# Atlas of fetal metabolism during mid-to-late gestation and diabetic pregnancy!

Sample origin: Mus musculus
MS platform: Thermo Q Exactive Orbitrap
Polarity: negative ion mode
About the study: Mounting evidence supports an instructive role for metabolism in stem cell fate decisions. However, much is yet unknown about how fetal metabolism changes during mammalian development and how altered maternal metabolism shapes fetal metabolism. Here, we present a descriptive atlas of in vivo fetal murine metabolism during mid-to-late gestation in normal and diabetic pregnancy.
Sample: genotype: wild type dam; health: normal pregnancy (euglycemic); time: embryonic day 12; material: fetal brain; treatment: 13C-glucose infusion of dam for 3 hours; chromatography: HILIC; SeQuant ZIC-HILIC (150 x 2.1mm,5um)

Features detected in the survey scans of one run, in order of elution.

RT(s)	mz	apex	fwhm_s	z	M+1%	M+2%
1228	182.8966	8.9e4	14	-	-	-
1228	183.0268	7.7e4	18	-	-	-
1228	182.9450	1.8e4	56	-	-	-
1228	94.9671	1.3e4	171	-	-	-
1232	224.9147	1.5e4	143	-	-	-
1239	376.8598	3.3e4	170	-	-	-
1239	133.0170	1.4e4	202	-	-	-
1239	320.8903	1.4e4	133	-	-	-
1242	182.9553	7.1e4	67	-	-	-
1249	171.9590	1.3e4	177	-	-	-
1253	122.9662	2.2e5	187	-	-	-
1253	184.9667	1.1e5	197	-	-	-
1253	288.8861	1.4e4	160	-	-	-
1256	183.0300	8.7e4	49	-	-	-
1260	336.8672	3.2e4	194	-	-	-
1260	160.9635	2.1e4	174	-	-	-
1260	158.9427	2.0e4	181	-	-	-
1260	315.8847	1.7e4	173	-	-	-
1260	78.9576	1.6e4	233	-	-	-
1260	394.8591	1.3e4	177	-	-	-
1263	182.9551	6.3e4	38	-	-	-
1263	118.9502	1.7e4	181	-	-	-
1267	182.9985	1.9e4	52	-	-	-
1270	251.9466	2.8e4	177	-	-	-
1270	184.9514	2.2e4	133	-	-	-
1274	134.9842	5.6e4	167	-	-	-
1274	184.9329	2.5e4	24	-	-	-
1274	276.9009	2.1e4	167	-	-	-
1277	184.8935	2.8e4	80	-	-	-
1277	252.9433	2.5e4	164	-	-	-
1277	312.9012	1.9e4	167	-	-	-
1281	182.8969	8.6e4	24	-	-	-
1281	182.9377	7.8e4	24	-	-	-
1281	154.9585	6.2e4	164	-	-	-
1281	255.9180	1.9e4	160	-	-	-
1284	294.9109	4.5e4	160	-	-	-
1284	212.9495	1.8e4	153	-	-	-
1288	314.8853	9.8e4	180	-	-	-
1288	183.0275	7.6e4	24	-	-	-
1288	354.8778	6.5e4	177	1	19	12
1288	234.9441	3.2e4	167	-	-	-
1288	178.9745	2.5e4	171	-	-	-
1288	152.9822	2.1e4	160	-	-	-
1288	173.9689	1.5e4	178	-	-	-
1288	194.9634	1.5e4	157	-	-	-
1291	260.9230	1.3e4	153	-	-	-
1302	182.9375	7.9e4	31	-	-	-
1305	254.9185	1.7e5	167	-	-	-
1309	182.9307	4.1e4	42	-	-	-
1312	194.9513	1.2e5	164	-	-	-
1312	183.0293	1.1e5	38	-	-	-
1312	184.9884	2.7e4	94	-	-	-
1312	95.0038	2.6e4	42	-	-	-
1312	184.9345	2.2e4	28	-	-	-
1312	254.9303	2.1e4	157	-	-	-
1312	276.9257	2.0e4	150	-	-	-
1312	206.9365	1.3e4	150	-	-	-
1315	372.8756	2.0e4	167	-	-	-
1319	256.9153	1.4e4	157	-	-	-
1322	182.9352	8.5e4	87	-	-	-
1322	182.9873	6.2e4	31	-	-	-
1322	182.9924	4.8e4	17	-	-	-
1322	184.9320	2.7e4	24	-	-	-
1322	94.9691	1.8e4	90	-	-	-
1322	348.8604	1.6e4	128	-	-	-
1322	316.8815	1.3e4	187	-	-	-
1326	232.9488	2.2e4	150	-	-	-
1326	370.8923	1.4e4	160	-	-	-
1326	316.8920	1.3e4	171	-	-	-
1329	183.0264	4.1e4	21	-	-	-
1329	234.9319	1.7e4	176	-	-	-
1329	198.9485	1.7e4	167	-	-	-
1329	192.9747	1.6e4	150	-	-	-
1329	328.8873	1.5e4	164	-	-	-
1333	154.9709	3.4e4	161	-	-	-
1333	292.9158	1.9e4	153	-	-	-
1333	296.8818	1.4e4	209	-	-	-
1336	182.9381	6.3e4	18	-	-	-
1336	176.9348	4.7e4	173	-	-	-
1336	332.8956	4.6e4	173	-	-	-
1340	328.9243	1.9e5	183	1	17	-
1340	168.9600	3.5e4	160	-	-	-
1340	238.9479	1.3e4	150	-	-	-
1343	114.9502	4.3e4	205	-	-	-
1343	388.8528	1.5e4	185	-	-	-
1343	312.9097	1.4e4	146	-	-	-
1347	232.9363	1.3e4	171	-	-	-
1350	113.0342	2.2e4	59	-	-	-
1350	134.0346	2.1e4	55	-	-	-
1350	214.9329	1.8e4	142	-	-	-
1350	99.0186	1.3e4	122	-	-	-
1354	243.9798	3.9e4	339	-	-	-
1354	184.9524	2.1e4	100	-	-	-
1354	82.0284	1.3e4	177	-	-	-
1357	90.9700	2.1e5	192	-	-	-
1357	156.9418	1.9e5	167	-	-	-
1357	140.9642	1.3e5	164	1	12	13
1357	74.9924	6.5e4	199	-	-	-
1357	134.9597	5.5e4	188	-	-	-
1357	148.9606	2.6e4	150	-	-	-
1357	256.8902	1.7e4	132	-	-	-
1357	132.9829	1.5e4	153	-	-	-
1357	112.9346	1.4e4	164	-	-	-
1357	190.9178	1.4e4	114	-	-	-
1360	222.9142	1.2e5	160	-	-	-
1360	180.9570	9.8e4	160	1	13	-
1360	140.9768	9.5e4	191	-	-	-
1360	106.0397	8.4e4	59	-	-	-
1360	109.0393	7.4e4	59	-	-	-
1360	246.9292	7.0e4	157	-	-	-
1360	83.0237	4.9e4	52	-	-	-
1360	136.0503	4.0e4	55	-	-	-
1360	162.9591	3.9e4	173	-	-	-
1360	125.0343	3.2e4	80	-	-	-
1360	148.0503	2.7e4	38	-	-	-
1360	122.0346	2.7e4	52	-	-	-
1360	262.9072	2.6e4	153	-	-	-
1360	328.8778	2.6e4	174	-	-	-
1360	121.0393	2.5e4	219	-	-	-
1360	268.0707	2.4e4	153	-	-	-
1360	158.9748	2.3e4	160	-	-	-
1360	188.9535	2.1e4	150	-	-	-
1360	306.8967	2.1e4	164	-	-	-
1360	107.0237	2.1e4	52	-	-	-
1360	97.0393	1.9e4	90	-	-	-
1360	140.0452	1.7e4	66	-	-	-
1360	108.0189	1.7e4	38	-	-	-
1360	166.0606	1.6e4	152	-	-	-
1360	163.0613	1.6e4	59	-	-	-
1360	110.0346	1.6e4	104	-	-	-
1360	305.9936	1.5e4	149	-	-	-
1360	290.0162	1.5e4	114	-	-	-
1360	91.0287	1.5e4	41	-	-	-
1360	138.0295	1.4e4	20	-	-	-
1360	152.0452	1.3e4	59	-	-	-
1360	150.9368	1.2e4	163	-	-	-
1364	188.9382	1.8e5	184	-	-	-
1364	228.9312	1.2e5	177	-	-	-
1364	206.9488	7.7e4	184	-	-	-
1364	166.9562	7.6e4	187	-	-	-
1364	312.0106	4.8e4	152	-	-	-
1364	294.9029	4.6e4	34	-	-	-
1364	272.0182	2.7e4	176	-	-	-
1364	132.0553	2.1e4	52	-	-	-
1364	334.8945	2.0e4	174	-	-	-
1364	272.9216	1.4e4	23	-	-	-
1364	105.0444	1.3e4	49	-	-	-
1367	182.8983	9.6e4	30	-	-	-
1367	290.0287	5.0e4	151	-	-	-
1367	117.9273	2.7e4	23	-	-	-
1367	377.9821	1.8e4	68	-	-	-
1367	172.8961	1.2e4	20	-	-	-
1371	154.9460	1.7e5	27	-	-	-
1371	392.8625	5.2e4	30	1	18	-
1371	195.9048	4.7e4	23	-	-	-
1371	272.8828	4.3e4	23	-	-	-
1371	414.8443	4.0e4	30	1	30	-
1371	184.9514	2.6e4	40	-	-	-
1371	330.9209	2.1e4	187	-	-	-
1371	498.8272	1.9e4	23	-	-	-
1371	155.9456	1.7e4	27	-	-	-
1371	311.2948	1.6e4	23	-	-	-
1371	313.9303	1.5e4	40	-	-	-
1371	192.9104	1.5e4	20	-	-	-
1371	436.8262	1.4e4	37	-	-	-
1371	356.0002	1.2e4	30	-	-	-
1374	325.1834	2.3e5	23	1	22	5
1374	406.9014	1.9e5	27	1	19	13
1374	232.9239	1.7e5	27	-	-	-
1374	173.9563	1.4e5	27	1	14	-
1374	297.1523	9.7e4	20	1	17	-
1374	174.9535	8.2e4	27	-	-	-
1374	235.1206	6.0e4	20	-	-	-
1374	339.1990	5.4e4	23	1	25	-
1374	310.9015	4.0e4	23	-	-	-
1374	265.1474	4.0e4	23	-	-	-
1374	499.1484	3.8e4	20	-	-	-
1374	194.9390	3.6e4	47	-	-	-
1374	292.1913	3.5e4	20	-	-	-
1374	94.9543	3.0e4	44	-	-	-
1374	318.9037	2.9e4	20	-	-	-
1374	316.9066	2.8e4	16	-	-	-
1374	207.0110	2.7e4	23	-	-	-
1374	233.9234	2.5e4	27	-	-	-
1374	221.1538	2.2e4	23	-	-	-
1374	264.1600	2.2e4	23	-	-	-
1374	292.8907	2.0e4	20	-	-	-
1374	156.9538	1.9e4	33	-	-	-
1374	148.9512	1.6e4	16	-	-	-
1374	430.8703	1.5e4	16	-	-	-
1374	299.2585	1.4e4	17	-	-	-
1374	234.1492	1.3e4	16	-	-	-
1377	490.8728	1.1e5	20	1	12	76
1377	183.0272	9.4e4	23	-	-	-
1377	488.8759	5.6e4	20	-	-	-
1377	134.9717	4.7e4	96	-	-	-
1377	208.9336	4.4e4	27	-	-	-
1377	485.1327	4.2e4	20	-	-	-
1377	494.8670	4.1e4	20	-	-	-
1377	79.9555	2.0e4	48	-	-	-
